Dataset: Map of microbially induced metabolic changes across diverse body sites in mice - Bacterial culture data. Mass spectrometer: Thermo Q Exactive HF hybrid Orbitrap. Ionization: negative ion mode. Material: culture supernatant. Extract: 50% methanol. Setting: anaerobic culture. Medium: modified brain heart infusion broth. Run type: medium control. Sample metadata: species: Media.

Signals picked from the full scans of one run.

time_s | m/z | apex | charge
407 | 397.244 | 2.7e4 | -
407 | 336.095 | 2.4e4 | -
407 | 164.909 | 2.1e4 | -
407 | 392.748 | 2.1e4 | -
407 | 336.168 | 2.1e4 | -
407 | 633.322 | 2.0e4 | -
407 | 340.781 | 1.9e4 | -
407 | 525.246 | 1.8e4 | -
407 | 286.139 | 1.7e4 | -
407 | 390.059 | 1.6e4 | -
407 | 317.040 | 1.5e4 | -
407 | 478.706 | 1.5e4 | -
407 | 176.888 | 1.4e4 | -
407 | 130.874 | 1.4e4 | -
407 | 368.734 | 1.3e4 | -
408 | 162.912 | 1.1e5 | -
408 | 172.867 | 1.1e5 | -
408 | 280.825 | 1.0e5 | -
408 | 222.867 | 6.8e4 | -
408 | 237.100 | 4.6e4 | -
408 | 362.789 | 3.3e4 | -
408 | 396.742 | 3.2e4 | -
408 | 410.719 | 2.9e4 | -
408 | 306.828 | 2.0e4 | -
408 | 368.175 | 1.7e4 | -
408 | 239.097 | 1.6e4 | -
408 | 364.786 | 1.6e4 | -
408 | 292.924 | 1.6e4 | -
408 | 321.074 | 1.6e4 | -
408 | 456.697 | 1.5e4 | -
408 | 388.160 | 1.5e4 | -
409 | 330.202 | 7.3e4 | 1
409 | 346.815 | 5.6e4 | -
409 | 366.178 | 4.7e4 | -
409 | 290.927 | 1.9e4 | -
409 | 357.213 | 1.6e4 | -
409 | 315.035 | 9.4e4 | -
409 | 417.216 | 8.8e4 | 1
409 | 294.802 | 8.0e4 | -
409 | 235.108 | 7.4e4 | 1
409 | 453.192 | 5.0e4 | -
409 | 344.818 | 4.3e4 | -
409 | 113.008 | 4.3e4 | -
409 | 337.017 | 4.2e4 | -
409 | 348.812 | 3.2e4 | -
409 | 404.774 | 3.1e4 | -
409 | 279.058 | 2.4e4 | -
409 | 430.776 | 2.3e4 | -
409 | 282.822 | 2.3e4 | -
409 | 556.311 | 2.2e4 | -
409 | 455.189 | 2.0e4 | -
409 | 325.064 | 2.0e4 | -
409 | 174.864 | 2.0e4 | -
409 | 394.975 | 1.9e4 | -
409 | 420.748 | 1.9e4 | -
409 | 428.779 | 1.8e4 | -
409 | 271.084 | 1.7e4 | -
409 | 339.014 | 1.6e4 | -
409 | 418.751 | 1.6e4 | -
409 | 462.732 | 1.5e4 | -
409 | 402.777 | 1.5e4 | -
409 | 372.993 | 1.3e4 | -
410 | 128.877 | 8.8e4 | -
410 | 304.831 | 7.4e4 | -
410 | 441.186 | 6.9e4 | 1
410 | 419.205 | 5.2e4 | 1
410 | 372.818 | 3.4e4 | -
410 | 370.821 | 3.1e4 | -
410 | 317.032 | 2.5e4 | -
410 | 499.145 | 2.1e4 | -
410 | 501.142 | 1.8e4 | -
410 | 406.771 | 1.7e4 | -
410 | 416.800 | 1.6e4 | -
410 | 509.173 | 1.5e4 | -
410 | 422.745 | 1.5e4 | -
410 | 472.761 | 1.3e4 | -
410 | 488.735 | 1.2e4 | -
411 | 257.956 | 9.5e4 | -
411 | 188.045 | 6.8e4 | -
411 | 414.803 | 2.9e4 | -
411 | 104.960 | 2.1e4 | -
411 | 265.987 | 9.0e4 | -
411 | 102.976 | 3.0e4 | -
411 | 267.984 | 2.5e4 | -
411 | 146.982 | 2.5e4 | -
411 | 412.805 | 2.1e4 | -
411 | 190.042 | 2.1e4 | -
411 | 146.964 | 1.2e4 | -
412 | 283.162 | 8.8e4 | -
412 | 451.215 | 7.3e4 | 1
412 | 364.197 | 6.8e4 | -
412 | 354.847 | 6.7e4 | -
412 | 293.149 | 6.1e4 | 1
412 | 290.854 | 5.9e4 | -
412 | 61.988 | 3.3e4 | -
412 | 318.119 | 2.1e4 | -
412 | 415.200 | 1.8e4 | -
412 | 519.202 | 1.6e4 | -
412 | 498.764 | 1.5e4 | -
412 | 482.790 | 1.4e4 | -
412 | 432.773 | 1.4e4 | -
412 | 459.226 | 1.1e5 | -
412 | 529.283 | 8.9e4 | -
412 | 312.863 | 7.3e4 | -
412 | 286.176 | 5.9e4 | 1
412 | 356.844 | 5.8e4 | -
412 | 112.963 | 5.3e4 | -
412 | 388.062 | 4.6e4 | -
412 | 586.239 | 3.6e4 | 1
412 | 424.831 | 3.3e4 | -
412 | 422.834 | 3.0e4 | -
412 | 300.883 | 2.9e4 | -
412 | 232.896 | 2.8e4 | -
412 | 247.111 | 2.6e4 | -
412 | 440.805 | 2.3e4 | -
412 | 186.917 | 2.2e4 | -
412 | 358.841 | 2.1e4 | -
412 | 446.020 | 1.4e4 | -
412 | 328.836 | 1.2e4 | -
413 | 364.876 | 9.8e4 | -
413 | 111.019 | 8.3e4 | -
413 | 155.009 | 7.7e4 | -
413 | 113.007 | 7.6e4 | -
413 | 366.873 | 6.2e4 | -
413 | 314.860 | 5.2e4 | -
413 | 380.850 | 5.1e4 | -
413 | 438.808 | 2.5e4 | -
413 | 490.821 | 1.8e4 | -
413 | 92.920 | 1.8e4 | -
413 | 456.049 | 1.7e4 | -
413 | 492.818 | 1.7e4 | -
413 | 347.045 | 1.6e4 | -
413 | 506.795 | 1.4e4 | -
413 | 508.792 | 1.3e4 | -
413 | 374.831 | 1.2e4 | -
414 | 254.904 | 1.0e5 | -
414 | 112.963 | 8.9e4 | -
414 | 382.847 | 3.5e4 | -
414 | 448.837 | 3.4e4 | -
414 | 332.163 | 1.4e4 | -
414 | 302.161 | 1.3e4 | -
414 | 222.996 | 1.2e4 | -
414 | 432.863 | 5.5e4 | -
414 | 324.888 | 3.8e4 | -
414 | 256.901 | 3.2e4 | -
414 | 434.860 | 3.0e4 | -
414 | 159.868 | 2.9e4 | -
414 | 500.850 | 2.5e4 | -
414 | 112.977 | 2.3e4 | -
414 | 450.834 | 2.2e4 | -
414 | 568.837 | 1.9e4 | -
414 | 516.824 | 1.7e4 | -
415 | 384.860 | 3.4e4 | -
415 | 248.886 | 3.2e4 | -
415 | 316.873 | 2.9e4 | -
415 | 460.863 | 2.3e4 | -
415 | 113.009 | 2.2e4 | -
415 | 338.865 | 2.1e4 | -
415 | 229.154 | 2.0e4 | -
415 | 502.847 | 1.9e4 | -
415 | 527.213 | 1.8e4 | -
415 | 518.821 | 1.4e4 | -
415 | 514.268 | 1.3e4 | -
416 | 442.892 | 1.1e5 | 1
416 | 390.879 | 9.2e4 | -
416 | 157.870 | 7.1e4 | -
416 | 180.066 | 3.0e4 | -
416 | 460.229 | 2.1e4 | -
416 | 512.876 | 1.8e4 | -
416 | 214.048 | 1.4e4 | -
416 | 459.994 | 1.4e4 | -
416 | 542.827 | 1.2e4 | -
416 | 596.267 | 1.1e5 | 1
416 | 458.866 | 6.7e4 | -
416 | 510.879 | 5.7e4 | -
416 | 334.048 | 5.6e4 | -
416 | 227.139 | 4.3e4 | -
416 | 526.853 | 4.0e4 | -
416 | 392.876 | 3.7e4 | -
416 | 344.217 | 3.5e4 | -
416 | 344.003 | 3.4e4 | -
416 | 328.113 | 3.3e4 | -
416 | 411.990 | 3.2e4 | -
416 | 578.866 | 3.1e4 | -
416 | 470.022 | 2.7e4 | -
416 | 169.069 | 2.5e4 | -
416 | 594.840 | 2.2e4 | -
416 | 474.839 | 1.9e4 | -
416 | 290.970 | 1.8e4 | -
416 | 406.852 | 1.8e4 | -
416 | 180.878 | 1.4e4 | -
416 | 528.850 | 1.4e4 | -
416 | 303.971 | 1.4e4 | -
416 | 386.857 | 1.2e4 | -
416 | 354.163 | 1.2e4 | -
417 | 266.061 | 9.1e4 | 1
417 | 348.894 | 5.5e4 | -
417 | 402.035 | 4.2e4 | -
417 | 416.881 | 3.7e4 | -
417 | 361.105 | 3.2e4 | -
